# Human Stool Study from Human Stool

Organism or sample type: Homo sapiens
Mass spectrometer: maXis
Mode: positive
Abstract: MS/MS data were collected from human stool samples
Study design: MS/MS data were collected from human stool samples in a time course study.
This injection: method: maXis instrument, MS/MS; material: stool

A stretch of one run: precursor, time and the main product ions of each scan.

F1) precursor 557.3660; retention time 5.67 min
mzs = { 102.076, 124.090, 133.096, 134.098, 144.087, 146.104, 155.110, 166.101, 168.119, 177.124, 221.153, 349.207, 393.236, 437.264, 481.294, 525.323, 555.338, 555.674 };
intensities = { 33, 28, 100, 6, 28, 19, 12, 15, 7, 65, 15, 8, 10, 10, 10, 9, 6, 6 };

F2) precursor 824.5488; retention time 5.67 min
mzs = { 102.076, 124.089, 133.096, 134.099, 144.088, 146.105, 155.109, 166.102, 168.117, 175.108, 177.124, 178.128, 188.117, 199.139, 221.154, 821.514, 822.018, 822.523 };
intensities = { 19, 19, 100, 7, 8, 13, 17, 5, 8, 8, 61, 4, 5, 10, 16, 9, 8, 5 };

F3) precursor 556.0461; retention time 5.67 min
mzs = { 102.076, 124.090, 133.096, 134.098, 144.087, 146.104, 155.110, 166.101, 168.118, 175.108, 177.124, 188.115, 221.153, 349.206, 393.235, 437.264, 481.295, 525.323 };
intensities = { 35, 35, 100, 6, 30, 25, 11, 16, 7, 5, 62, 8, 15, 7, 8, 9, 9, 8 };

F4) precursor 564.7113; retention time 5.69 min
mzs = { 102.075, 111.081, 113.068, 117.099, 124.090, 131.078, 133.096, 134.098, 144.086, 146.104, 155.109, 166.100, 168.117, 175.107, 177.124, 178.127, 199.138, 221.153 };
intensities = { 46, 5, 2, 4, 30, 5, 100, 5, 7, 18, 16, 3, 3, 4, 48, 4, 3, 8 };

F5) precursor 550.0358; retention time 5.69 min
mzs = { 102.075, 111.081, 113.068, 117.099, 124.089, 131.079, 133.095, 134.098, 144.086, 146.104, 155.109, 159.112, 166.101, 168.118, 175.108, 177.124, 178.126, 221.153 };
intensities = { 54, 6, 3, 3, 38, 5, 100, 6, 4, 20, 17, 3, 3, 6, 3, 42, 3, 5 };

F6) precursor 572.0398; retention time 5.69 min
mzs = { 102.075, 124.089, 133.095, 144.086, 146.104, 155.109, 166.101, 168.118, 175.107, 177.124, 188.114, 221.152, 349.205, 393.235, 437.264, 481.294, 569.351, 570.350 };
intensities = { 36, 27, 100, 29, 21, 11, 16, 7, 7, 64, 7, 14, 8, 9, 11, 8, 7, 10 };

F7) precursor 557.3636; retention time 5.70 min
mzs = { 102.075, 124.089, 131.079, 133.095, 134.099, 144.086, 146.103, 155.109, 166.101, 168.117, 177.123, 221.152, 349.204, 393.234, 437.262, 481.291, 525.319, 555.672 };
intensities = { 35, 28, 8, 100, 7, 27, 20, 11, 15, 9, 61, 17, 9, 8, 10, 9, 8, 10 };

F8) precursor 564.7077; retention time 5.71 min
mzs = { 102.075, 111.080, 113.067, 115.082, 117.098, 124.088, 131.078, 133.094, 134.097, 144.085, 146.102, 155.108, 159.109, 166.099, 175.105, 177.122, 178.125, 221.150 };
intensities = { 49, 5, 3, 3, 4, 32, 6, 100, 6, 4, 15, 13, 3, 3, 4, 39, 3, 5 };

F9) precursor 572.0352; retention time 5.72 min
mzs = { 102.074, 124.088, 133.094, 134.097, 144.085, 146.102, 155.108, 166.099, 168.116, 177.122, 178.125, 221.150, 349.201, 393.231, 437.258, 481.288, 525.317, 570.345 };
intensities = { 31, 27, 100, 7, 31, 21, 11, 19, 10, 59, 7, 14, 8, 9, 8, 8, 9, 7 };

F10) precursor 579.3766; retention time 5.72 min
mzs = { 102.075, 111.080, 117.098, 124.088, 131.077, 133.094, 134.097, 144.085, 146.102, 155.108, 166.100, 168.115, 175.106, 177.122, 178.125, 188.112, 199.136, 221.150 };
intensities = { 47, 4, 4, 36, 4, 100, 6, 8, 21, 16, 5, 4, 4, 50, 5, 3, 2, 7 };

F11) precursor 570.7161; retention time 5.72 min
mzs = { 102.074, 124.088, 131.078, 133.094, 134.097, 144.085, 146.102, 155.108, 166.099, 168.116, 177.122, 178.126, 188.113, 221.150, 349.203, 393.231, 437.260, 481.287 };
intensities = { 35, 26, 6, 100, 7, 35, 18, 12, 14, 9, 63, 7, 10, 17, 9, 8, 9, 8 };

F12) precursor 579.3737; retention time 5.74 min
mzs = { 102.073, 111.078, 115.080, 117.096, 124.086, 131.075, 133.092, 134.095, 144.083, 146.099, 155.105, 166.096, 168.113, 175.102, 177.119, 178.122, 199.132, 221.147 };
intensities = { 50, 5, 3, 4, 32, 4, 100, 6, 5, 18, 16, 3, 4, 4, 44, 3, 3, 7 };

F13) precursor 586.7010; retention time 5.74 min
mzs = { 102.073, 124.086, 133.092, 134.094, 144.082, 146.099, 155.105, 166.097, 168.113, 177.119, 178.122, 221.147, 349.196, 393.224, 437.251, 481.279, 525.307, 585.007 };
intensities = { 36, 30, 100, 7, 34, 20, 10, 17, 7, 58, 6, 14, 8, 8, 9, 9, 6, 6 };

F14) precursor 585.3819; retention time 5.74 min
mzs = { 102.073, 124.086, 133.092, 134.095, 144.082, 146.100, 155.105, 166.096, 168.114, 177.119, 178.122, 188.109, 221.146, 349.198, 393.222, 437.250, 481.277, 525.308 };
intensities = { 37, 28, 100, 7, 33, 20, 14, 16, 8, 72, 6, 7, 15, 7, 9, 10, 7, 7 };

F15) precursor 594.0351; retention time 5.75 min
mzs = { 102.073, 111.077, 124.086, 131.074, 133.092, 134.095, 144.082, 146.099, 155.105, 166.096, 168.113, 174.080, 175.103, 177.119, 178.122, 188.109, 199.133, 221.147 };
intensities = { 37, 4, 28, 5, 100, 5, 10, 19, 18, 6, 5, 3, 5, 46, 4, 4, 3, 8 };

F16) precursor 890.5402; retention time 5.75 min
mzs = { 102.072, 124.086, 133.092, 134.094, 144.082, 146.100, 155.105, 166.096, 175.103, 177.119, 188.110, 199.133, 221.146, 265.173, 887.533, 888.038, 888.537, 890.541 };
intensities = { 11, 11, 62, 5, 11, 10, 11, 9, 7, 43, 6, 7, 13, 4, 10, 12, 8, 100 };

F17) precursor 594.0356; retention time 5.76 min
mzs = { 102.070, 111.075, 113.062, 117.094, 124.083, 131.072, 133.089, 134.091, 144.079, 146.096, 155.101, 166.092, 168.109, 175.099, 177.115, 178.118, 199.128, 221.141 };
intensities = { 41, 5, 3, 3, 28, 5, 100, 5, 6, 18, 17, 4, 3, 4, 44, 4, 3, 6 };

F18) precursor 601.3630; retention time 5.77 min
mzs = { 102.070, 124.083, 133.089, 144.079, 146.096, 155.101, 166.092, 168.109, 177.115, 178.118, 188.106, 221.142, 393.214, 437.241, 481.268, 569.320, 599.336, 599.674 };
intensities = { 25, 27, 100, 35, 20, 13, 20, 6, 62, 7, 7, 17, 9, 9, 7, 6, 7, 8 };

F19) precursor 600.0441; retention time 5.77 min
mzs = { 102.070, 124.083, 131.072, 133.089, 144.079, 146.096, 155.101, 166.092, 168.109, 177.115, 188.105, 221.141, 349.187, 393.215, 437.241, 481.267, 525.294, 569.325 };
intensities = { 27, 33, 5, 100, 31, 21, 12, 20, 8, 64, 9, 16, 6, 8, 8, 7, 6, 6 };

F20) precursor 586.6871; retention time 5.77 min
mzs = { 102.070, 124.083, 131.072, 133.089, 134.091, 144.080, 146.096, 155.101, 166.093, 168.109, 175.100, 177.115, 188.106, 221.141, 437.239, 481.266, 584.659, 584.994 };
intensities = { 36, 32, 8, 100, 7, 32, 26, 9, 18, 10, 7, 63, 9, 18, 10, 8, 11, 12 };

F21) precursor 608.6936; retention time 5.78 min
mzs = { 102.070, 117.093, 124.083, 131.071, 133.089, 134.092, 144.079, 146.096, 155.102, 166.092, 168.109, 175.098, 177.115, 178.117, 188.105, 199.128, 210.120, 221.142 };
intensities = { 45, 4, 31, 4, 100, 7, 17, 20, 18, 15, 6, 5, 55, 5, 6, 4, 4, 10 };

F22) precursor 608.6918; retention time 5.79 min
mzs = { 102.067, 111.073, 113.058, 117.090, 124.079, 131.068, 133.085, 134.087, 144.075, 146.092, 155.097, 166.087, 168.105, 175.092, 177.110, 178.112, 188.100, 221.134 };
intensities = { 44, 4, 3, 5, 30, 5, 100, 5, 8, 17, 18, 7, 5, 5, 49, 5, 3, 10 };

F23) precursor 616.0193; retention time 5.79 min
mzs = { 102.067, 124.079, 133.084, 144.075, 146.092, 155.096, 166.088, 168.104, 177.109, 188.099, 221.135, 349.176, 393.203, 437.227, 481.254, 525.280, 613.994, 614.329 };
intensities = { 30, 32, 100, 40, 23, 13, 21, 9, 70, 9, 20, 7, 8, 9, 7, 8, 13, 12 };

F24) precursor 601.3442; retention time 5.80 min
mzs = { 102.067, 124.079, 133.085, 134.087, 144.075, 146.092, 155.097, 166.087, 168.104, 177.110, 221.135, 349.177, 437.229, 481.252, 525.279, 569.303, 599.320, 599.651 };
intensities = { 34, 29, 100, 7, 35, 21, 13, 18, 7, 64, 15, 8, 9, 8, 7, 8, 9, 10 };

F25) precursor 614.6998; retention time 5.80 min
mzs = { 102.067, 124.079, 133.084, 134.088, 144.075, 146.092, 155.097, 166.087, 168.103, 177.109, 178.112, 188.100, 221.135, 349.176, 393.203, 437.229, 481.253, 569.303 };
intensities = { 32, 30, 100, 9, 38, 26, 12, 24, 8, 71, 8, 12, 18, 8, 9, 8, 8, 7 };

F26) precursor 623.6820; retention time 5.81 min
mzs = { 102.064, 111.069, 117.087, 124.076, 131.065, 133.081, 134.084, 144.071, 146.088, 155.093, 166.082, 168.100, 175.088, 177.105, 178.107, 188.094, 199.116, 221.129 };
intensities = { 36, 4, 4, 29, 5, 100, 6, 14, 17, 16, 9, 5, 5, 45, 4, 5, 4, 9 };

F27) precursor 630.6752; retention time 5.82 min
mzs = { 102.064, 124.076, 131.064, 133.081, 134.084, 144.071, 146.087, 155.092, 166.083, 168.100, 177.105, 188.094, 221.128, 393.192, 437.215, 481.239, 628.653, 628.987 };
intensities = { 31, 28, 6, 100, 6, 43, 21, 17, 24, 11, 71, 10, 21, 7, 7, 7, 17, 11 };

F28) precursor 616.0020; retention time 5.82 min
mzs = { 102.064, 124.075, 133.081, 134.084, 144.071, 146.088, 155.092, 166.083, 168.100, 175.089, 177.105, 188.095, 221.128, 349.169, 437.218, 481.240, 569.292, 614.311 };
intensities = { 26, 27, 100, 8, 32, 19, 11, 17, 9, 7, 63, 12, 16, 7, 9, 9, 8, 9 };

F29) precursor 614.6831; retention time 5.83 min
mzs = { 102.064, 124.076, 131.065, 133.081, 134.084, 144.071, 146.087, 155.093, 166.082, 168.099, 177.104, 178.106, 188.094, 221.128, 349.168, 393.192, 481.238, 569.289 };
intensities = { 30, 27, 11, 100, 7, 46, 22, 14, 26, 9, 61, 9, 12, 16, 6, 8, 8, 8 };

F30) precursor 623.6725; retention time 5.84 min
mzs = { 102.062, 111.067, 117.084, 124.074, 131.061, 133.078, 134.081, 144.068, 146.085, 155.089, 166.079, 168.097, 175.085, 177.101, 178.104, 188.091, 199.112, 221.125 };
intensities = { 47, 6, 4, 35, 7, 100, 6, 10, 23, 20, 7, 4, 4, 52, 5, 6, 5, 10 };

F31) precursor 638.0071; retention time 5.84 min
mzs = { 102.062, 111.067, 115.069, 117.085, 124.073, 131.062, 133.078, 134.082, 144.068, 146.085, 155.089, 166.079, 168.096, 175.085, 177.101, 178.104, 188.091, 221.125 };
intensities = { 40, 4, 4, 6, 26, 5, 100, 4, 14, 18, 18, 12, 6, 6, 51, 4, 8, 11 };

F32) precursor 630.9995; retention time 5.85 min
mzs = { 102.062, 124.073, 133.078, 134.081, 144.068, 146.085, 155.090, 166.079, 168.096, 175.084, 177.101, 188.091, 221.124, 349.159, 393.185, 437.209, 481.230, 628.973 };
intensities = { 29, 22, 100, 8, 38, 23, 13, 22, 9, 8, 77, 10, 15, 7, 7, 7, 8, 7 };

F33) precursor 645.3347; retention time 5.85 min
mzs = { 102.062, 124.073, 133.078, 134.081, 144.068, 146.085, 155.089, 166.080, 168.096, 175.085, 177.101, 188.091, 221.124, 349.160, 393.184, 437.207, 643.314, 643.648 };
intensities = { 29, 22, 100, 8, 38, 23, 11, 25, 9, 6, 68, 12, 18, 7, 7, 7, 14, 11 };

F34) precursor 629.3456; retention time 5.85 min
mzs = { 102.062, 117.085, 124.074, 133.078, 134.082, 144.068, 146.084, 155.089, 166.080, 168.096, 177.101, 178.106, 188.092, 221.124, 349.161, 437.209, 481.234, 525.253 };
intensities = { 38, 6, 30, 100, 10, 33, 18, 13, 25, 9, 62, 7, 11, 16, 7, 7, 7, 8 };

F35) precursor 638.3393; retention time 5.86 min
mzs = { 102.061, 111.065, 113.051, 117.083, 124.072, 131.060, 133.077, 134.080, 144.066, 146.083, 155.088, 166.077, 175.084, 177.099, 178.102, 188.089, 199.109, 221.122 };
intensities = { 40, 6, 4, 5, 31, 6, 100, 8, 13, 21, 18, 8, 6, 49, 4, 5, 4, 10 };

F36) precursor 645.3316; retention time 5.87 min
mzs = { 102.061, 124.072, 133.076, 134.079, 144.066, 146.083, 155.088, 166.077, 168.094, 177.099, 188.089, 221.121, 393.180, 437.203, 481.228, 569.268, 643.306, 643.645 };
intensities = { 27, 29, 100, 8, 40, 19, 14, 21, 6, 58, 11, 20, 9, 7, 6, 9, 9, 10 };

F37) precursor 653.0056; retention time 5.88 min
mzs = { 102.061, 117.084, 124.072, 131.061, 133.077, 134.080, 144.066, 146.083, 155.088, 166.077, 168.094, 175.083, 177.099, 178.102, 188.089, 199.111, 210.099, 221.121 };
intensities = { 38, 5, 29, 4, 100, 7, 14, 22, 17, 11, 5, 5, 53, 4, 5, 4, 5, 10 };

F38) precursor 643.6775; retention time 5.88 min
mzs = { 102.061, 124.072, 133.076, 134.080, 144.066, 146.083, 155.087, 166.078, 168.095, 175.083, 177.099, 188.089, 210.099, 221.120, 265.145, 349.158, 437.205, 569.268 };
intensities = { 25, 45, 100, 9, 41, 20, 14, 34, 9, 6, 67, 11, 8, 19, 7, 9, 7, 6 };

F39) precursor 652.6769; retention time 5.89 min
mzs = { 102.061, 117.083, 124.072, 131.060, 133.076, 134.080, 144.066, 146.082, 155.088, 166.078, 168.093, 175.083, 177.099, 178.101, 188.089, 199.109, 221.121, 265.145 };
intensities = { 49, 4, 30, 6, 100, 8, 15, 20, 17, 10, 6, 5, 51, 6, 6, 4, 10, 4 };

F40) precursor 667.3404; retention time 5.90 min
mzs = { 102.060, 113.051, 124.072, 131.059, 133.076, 134.079, 144.066, 146.083, 155.087, 166.077, 168.093, 175.083, 177.099, 188.088, 199.109, 210.100, 221.120, 232.112 };
intensities = { 41, 4, 29, 7, 100, 7, 20, 24, 19, 13, 7, 6, 52, 8, 5, 6, 11, 5 };

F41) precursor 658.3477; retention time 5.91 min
mzs = { 102.061, 117.082, 124.072, 133.076, 134.079, 144.066, 146.083, 155.087, 166.077, 168.096, 175.084, 177.099, 178.102, 188.088, 221.121, 232.112, 265.144, 437.204 };
intensities = { 25, 7, 27, 100, 9, 47, 20, 17, 28, 7, 7, 70, 7, 15, 21, 6, 9, 9 };

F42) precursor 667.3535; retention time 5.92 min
mzs = { 102.061, 117.084, 124.073, 131.060, 133.077, 134.080, 144.066, 146.083, 155.088, 166.078, 168.095, 175.084, 177.100, 178.103, 188.089, 199.112, 210.102, 221.122 };
intensities = { 40, 4, 33, 6, 100, 9, 16, 26, 18, 10, 6, 4, 54, 5, 7, 5, 4, 10 };

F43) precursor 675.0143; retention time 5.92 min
mzs = { 102.061, 124.073, 133.077, 134.082, 144.067, 146.083, 155.089, 166.078, 168.095, 177.100, 188.090, 210.102, 221.122, 232.112, 349.159, 437.202, 672.990, 673.328 };
intensities = { 32, 26, 100, 8, 42, 22, 16, 26, 10, 61, 17, 9, 18, 8, 8, 8, 9, 10 };

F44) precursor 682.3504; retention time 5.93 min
mzs = { 102.061, 117.083, 124.072, 133.077, 134.081, 144.067, 146.083, 155.089, 166.079, 168.095, 175.082, 177.100, 178.102, 188.089, 199.112, 210.102, 221.122, 232.113 };
intensities = { 30, 7, 29, 100, 6, 24, 23, 20, 16, 7, 7, 64, 6, 9, 5, 7, 12, 6 };

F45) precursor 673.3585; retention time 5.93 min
mzs = { 102.061, 124.072, 133.077, 134.078, 144.067, 146.083, 155.088, 166.077, 168.094, 177.100, 188.089, 210.101, 221.122, 287.125, 349.158, 393.179, 437.205, 657.316 };
intensities = { 26, 26, 100, 12, 42, 18, 13, 34, 12, 74, 23, 8, 24, 7, 7, 7, 8, 7 };

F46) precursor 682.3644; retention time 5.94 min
mzs = { 102.061, 111.066, 113.052, 117.083, 124.072, 133.077, 134.080, 144.067, 146.084, 155.088, 166.078, 168.095, 175.083, 177.100, 178.103, 188.090, 210.101, 221.123 };
intensities = { 48, 6, 5, 6, 37, 100, 7, 20, 27, 17, 18, 8, 9, 61, 7, 9, 6, 13 };

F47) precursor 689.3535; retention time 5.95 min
mzs = { 102.061, 124.072, 133.078, 134.081, 144.067, 146.084, 155.088, 166.078, 168.095, 175.084, 177.100, 188.090, 210.101, 221.124, 232.110, 349.159, 393.181, 687.333 };
intensities = { 34, 21, 100, 11, 47, 28, 12, 41, 8, 9, 73, 23, 12, 17, 11, 8, 9, 9 };

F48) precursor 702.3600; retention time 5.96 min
mzs = { 102.061, 124.072, 133.077, 134.080, 144.067, 146.082, 155.087, 166.079, 175.083, 177.100, 178.104, 188.090, 210.101, 221.123, 232.113, 287.124, 309.171, 349.157 };
intensities = { 24, 28, 100, 11, 55, 20, 16, 46, 10, 90, 8, 30, 18, 31, 14, 9, 9, 9 };

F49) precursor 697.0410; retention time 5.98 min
mzs = { 102.062, 117.084, 124.073, 131.061, 133.078, 134.081, 144.068, 146.085, 155.089, 166.079, 168.095, 175.084, 177.100, 178.103, 188.091, 210.102, 221.123, 232.115 };
intensities = { 30, 6, 34, 7, 100, 7, 20, 24, 19, 19, 6, 8, 55, 6, 8, 6, 13, 6 };

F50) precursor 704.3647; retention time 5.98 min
mzs = { 102.062, 124.073, 133.078, 134.082, 144.067, 146.084, 155.089, 166.079, 175.085, 177.101, 178.102, 188.090, 210.101, 221.124, 232.113, 265.146, 702.341, 702.682 };
intensities = { 20, 20, 100, 9, 44, 18, 7, 30, 10, 56, 7, 17, 10, 17, 7, 8, 17, 7 };

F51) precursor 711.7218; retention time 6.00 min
mzs = { 102.063, 111.067, 115.070, 117.086, 124.074, 131.064, 133.079, 144.069, 146.085, 155.091, 166.080, 168.096, 177.103, 178.103, 188.092, 199.114, 210.104, 221.127 };
intensities = { 38, 6, 5, 6, 33, 10, 100, 20, 25, 18, 17, 9, 68, 5, 10, 12, 9, 17 };

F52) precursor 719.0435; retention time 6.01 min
mzs = { 102.062, 117.086, 124.074, 131.064, 133.078, 144.068, 146.086, 155.091, 166.082, 177.102, 178.104, 188.092, 190.108, 210.104, 221.124, 232.119, 717.021, 719.034 };
intensities = { 20, 10, 28, 12, 100, 44, 21, 20, 30, 64, 11, 27, 9, 11, 22, 9, 9, 53 };

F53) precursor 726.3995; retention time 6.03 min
mzs = { 102.063, 113.054, 124.076, 131.061, 133.080, 134.084, 144.070, 146.088, 155.092, 166.080, 168.100, 175.087, 177.103, 178.108, 188.089, 221.127, 265.149, 309.175 };
intensities = { 38, 7, 22, 9, 100, 7, 20, 25, 19, 16, 10, 12, 49, 9, 18, 12, 9, 8 };

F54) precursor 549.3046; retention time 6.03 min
mzs = { 102.064, 124.074, 133.080, 134.083, 144.069, 146.087, 155.092, 166.082, 177.103, 221.126, 299.160, 300.168, 301.172, 302.179, 349.165, 424.238, 425.245, 426.250 };
intensities = { 20, 18, 49, 5, 13, 15, 6, 7, 26, 7, 49, 100, 33, 6, 5, 31, 28, 15 };

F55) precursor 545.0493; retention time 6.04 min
mzs = { 102.064, 124.075, 131.058, 133.080, 134.087, 144.069, 146.087, 155.092, 166.083, 175.087, 177.103, 188.093, 190.110, 221.125, 299.160, 300.168, 425.243, 542.605 };
intensities = { 59, 31, 12, 100, 9, 18, 16, 15, 17, 8, 52, 9, 9, 12, 27, 62, 8, 9 };

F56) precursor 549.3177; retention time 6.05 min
mzs = { 102.065, 124.076, 133.081, 144.070, 146.088, 166.082, 177.105, 221.128, 299.163, 300.170, 301.174, 302.176, 424.241, 425.248, 426.253, 549.320 };
intensities = { 4, 5, 11, 3, 2, 2, 6, 2, 44, 100, 25, 3, 14, 18, 9, 30 };

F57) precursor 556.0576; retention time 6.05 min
mzs = { 102.064, 117.086, 124.076, 131.060, 133.081, 144.071, 146.088, 152.049, 155.091, 160.041, 166.082, 175.083, 177.105, 188.096, 221.129, 232.121, 262.112, 481.237 };
intensities = { 92, 6, 32, 6, 100, 25, 15, 6, 18, 6, 18, 7, 51, 9, 13, 6, 7, 6 };

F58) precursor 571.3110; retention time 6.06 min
mzs = { 102.064, 124.075, 133.081, 144.071, 146.088, 147.033, 155.091, 166.083, 174.064, 175.090, 177.104, 178.106, 188.095, 196.078, 221.128, 349.167, 481.237, 569.288 };
intensities = { 36, 32, 100, 38, 18, 12, 12, 29, 11, 12, 70, 9, 21, 9, 20, 13, 9, 8 };

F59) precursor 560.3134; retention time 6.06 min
mzs = { 102.064, 124.076, 131.058, 133.080, 134.082, 137.059, 138.030, 144.071, 146.089, 155.095, 166.082, 168.098, 174.065, 177.103, 221.129, 265.151, 393.193, 437.219 };
intensities = { 33, 44, 7, 100, 11, 8, 9, 35, 20, 10, 22, 14, 11, 37, 15, 8, 10, 8 };

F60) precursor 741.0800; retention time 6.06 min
mzs = { 102.064, 113.057, 117.083, 124.075, 133.082, 134.084, 144.070, 146.087, 155.094, 166.082, 168.101, 177.105, 188.095, 199.118, 210.110, 219.110, 221.128, 306.133 };
intensities = { 30, 8, 10, 21, 100, 11, 28, 17, 31, 14, 7, 53, 13, 10, 7, 7, 8, 7 };
